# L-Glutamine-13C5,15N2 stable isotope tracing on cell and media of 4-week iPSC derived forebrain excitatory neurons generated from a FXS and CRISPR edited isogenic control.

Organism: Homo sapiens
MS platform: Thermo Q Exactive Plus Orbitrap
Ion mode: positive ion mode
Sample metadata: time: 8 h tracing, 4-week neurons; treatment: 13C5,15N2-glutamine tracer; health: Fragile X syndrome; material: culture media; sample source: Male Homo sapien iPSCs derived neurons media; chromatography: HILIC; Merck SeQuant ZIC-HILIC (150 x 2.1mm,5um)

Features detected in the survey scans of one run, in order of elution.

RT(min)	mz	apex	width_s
4.22	182.118	6.1e4	43
4.22	173.082	5.5e4	24
4.22	141.085	5.1e4	27
4.22	74.072	4.9e4	19
4.22	81.070	4.8e4	12
4.24	126.066	4.0e5	117
4.24	88.022	4.0e5	32
4.24	251.070	2.3e5	35
4.24	130.098	7.0e4	14
4.24	113.091	5.9e4	78
4.24	133.097	4.3e4	9
4.24	196.133	4.2e4	13
4.24	181.123	3.4e4	16
4.27	120.102	3.7e5	78
4.27	416.373	1.6e5	95
4.27	280.056	9.4e4	36
4.27	153.066	9.0e4	112
4.27	220.097	9.0e4	36
4.27	313.176	6.9e4	146
4.27	113.083	4.8e4	29
4.27	100.087	4.7e4	22
4.27	185.129	4.3e4	24
4.29	264.082	4.2e5	45
4.29	220.127	2.1e5	32
4.29	166.050	8.0e4	17
4.29	483.193	7.5e4	26
4.29	128.144	7.1e4	112
4.29	177.077	6.0e4	63
4.29	94.046	5.3e4	20
4.29	159.100	5.0e4	23
4.29	135.121	4.6e4	13
4.29	167.154	4.6e4	26
4.29	251.160	4.3e4	19
4.31	492.264	8.5e4	45
4.31	166.065	3.7e4	14
4.36	88.113	3.4e5	102
4.36	101.035	9.5e4	114
4.36	187.144	6.4e4	102
4.39	290.123	1.7e5	29
4.39	99.067	1.2e5	79
4.39	226.053	1.1e5	27
4.39	155.093	8.8e4	69
4.39	205.109	7.6e4	66
4.39	223.021	5.9e4	17
4.39	732.552	5.2e4	9
4.39	273.052	4.5e4	22
4.39	238.180	4.3e4	14
4.41	184.097	5.2e5	39
4.41	134.118	4.6e5	29
4.41	90.055	3.4e5	36
4.41	155.082	1.4e5	144
4.41	246.114	1.3e5	13
4.41	159.077	7.3e4	32
4.41	265.085	4.6e4	32
4.41	227.085	4.1e4	14
4.41	214.217	4.1e4	16
4.43	99.056	4.1e5	74
4.43	245.095	2.7e5	35
4.43	164.092	2.4e5	35
4.43	221.116	1.6e5	33
4.43	275.075	1.4e5	23
4.43	369.149	1.2e5	39
4.43	286.310	6.3e4	52
4.43	188.038	6.1e4	6
4.43	250.129	5.7e4	19
4.43	226.180	5.3e4	26
4.43	154.061	4.4e4	19
4.43	290.269	4.2e4	10
4.43	107.086	4.0e4	12
4.46	324.092	1.5e5	27
4.46	106.053	1.2e5	121
4.46	137.059	9.6e4	23
4.46	405.199	8.3e4	78
4.46	169.109	6.2e4	30
4.46	323.095	6.2e4	10
4.46	173.165	4.9e4	10
4.46	97.065	3.8e4	16
4.48	210.134	7.3e5	26
4.48	90.055	3.4e5	12
4.48	120.066	3.2e5	7
4.48	84.045	3.2e5	40
4.48	220.129	2.5e5	35
4.48	132.066	1.7e5	27
4.48	220.145	1.4e5	12
4.48	162.076	1.0e5	20
4.48	400.244	9.4e4	151
4.48	178.053	7.3e4	30
4.48	200.092	7.1e4	50
4.48	291.049	6.3e4	19
4.48	286.958	6.2e4	89
4.48	85.029	6.0e4	17
4.48	127.062	5.5e4	16
4.48	239.128	5.3e4	14
4.48	179.126	5.3e4	7
4.48	125.090	5.0e4	7
4.51	258.074	2.2e5	32
4.51	328.139	1.9e5	23
4.51	160.097	1.3e5	63
4.51	220.104	1.1e5	27
4.51	178.086	4.7e4	23
4.51	133.101	3.6e4	12
4.53	353.117	2.8e5	43
4.53	105.045	1.3e5	13
4.53	136.048	5.5e4	9
4.53	267.077	5.3e4	13
4.53	215.158	5.2e4	14
4.53	396.005	4.8e4	16
4.55	219.142	6.0e5	32
4.55	144.077	6.4e4	19
4.55	383.218	6.3e4	140
4.55	181.097	5.9e4	112
4.55	162.113	5.7e4	16
4.55	170.081	4.9e4	13
4.55	346.074	4.3e4	16
4.58	146.118	1.8e5	30
4.58	212.103	1.5e5	37
4.58	423.206	6.6e4	10
4.58	244.104	5.5e4	16
4.60	196.097	9.1e4	53
4.60	186.222	5.7e4	52
4.60	326.280	4.9e4	35
4.63	79.022	5.0e5	123
4.63	199.157	1.3e5	10
4.63	328.296	6.7e4	39
4.63	266.080	4.2e4	17
4.65	220.145	1.0e5	19
4.65	311.269	5.7e4	10
4.67	258.170	3.4e5	14
4.67	221.149	1.7e5	23
4.67	279.093	1.0e5	94
4.67	209.096	9.2e4	9
4.67	250.043	9.1e4	23
4.67	339.264	8.6e4	39
4.67	115.051	8.2e4	94
4.67	168.102	5.6e4	16
4.67	182.118	4.9e4	6
4.67	225.124	4.5e4	12
4.67	154.134	4.3e4	13
4.70	113.071	2.9e5	9
4.70	237.087	1.7e5	14
4.70	182.081	1.5e5	9
4.70	261.121	9.6e4	29
4.70	84.064	5.4e4	7
4.70	179.126	5.3e4	9
4.70	124.041	4.5e4	20
4.72	115.123	7.5e5	138
4.72	659.113	1.5e5	24
4.72	389.997	1.0e5	26
4.72	126.128	8.7e4	45
4.72	229.155	6.3e4	22
4.72	168.150	5.9e4	29
4.72	269.211	5.4e4	16
4.72	97.992	5.3e4	13
4.72	184.133	5.2e4	14
4.75	122.081	2.0e5	141
4.75	681.094	9.5e4	19
4.75	725.057	7.2e4	10
4.75	161.108	6.9e4	12
4.75	112.040	6.6e4	14
4.75	276.137	6.6e4	14
4.75	195.088	6.6e4	20
4.75	128.144	5.6e4	23
4.75	133.097	5.6e4	26
4.75	197.129	5.3e4	48
4.75	732.554	4.7e4	9
4.77	210.050	5.8e5	17
4.77	107.050	3.6e5	13
4.77	89.108	3.4e5	160
4.77	105.066	2.9e5	16
4.77	166.094	2.8e5	12
4.77	190.108	2.7e5	57
4.77	541.148	2.0e5	23
4.77	129.139	2.0e5	35
4.77	149.071	1.4e5	167
4.77	387.271	1.3e5	16
4.77	140.038	9.8e4	39
4.77	330.080	8.7e4	16
4.77	120.089	6.2e4	13
4.77	215.139	4.6e4	26
4.79	244.098	5.2e5	35
4.79	190.086	4.1e5	14
4.79	374.024	4.0e5	24
4.79	131.049	3.4e5	14
4.79	109.075	2.1e5	13
4.79	387.195	2.0e5	14
4.79	415.050	1.7e5	24
4.79	136.076	1.3e5	37
4.79	561.084	9.5e4	16
4.79	703.075	9.3e4	14
4.79	148.076	9.2e4	14
4.79	397.111	9.0e4	14
4.79	192.102	8.7e4	24
4.79	184.108	8.4e4	91
4.79	121.065	8.3e4	17
4.79	251.160	7.6e4	17
4.79	168.069	7.1e4	30
4.79	102.047	6.7e4	12
4.79	275.103	5.2e4	10
4.82	86.061	7.8e5	30
4.82	250.051	6.7e5	30
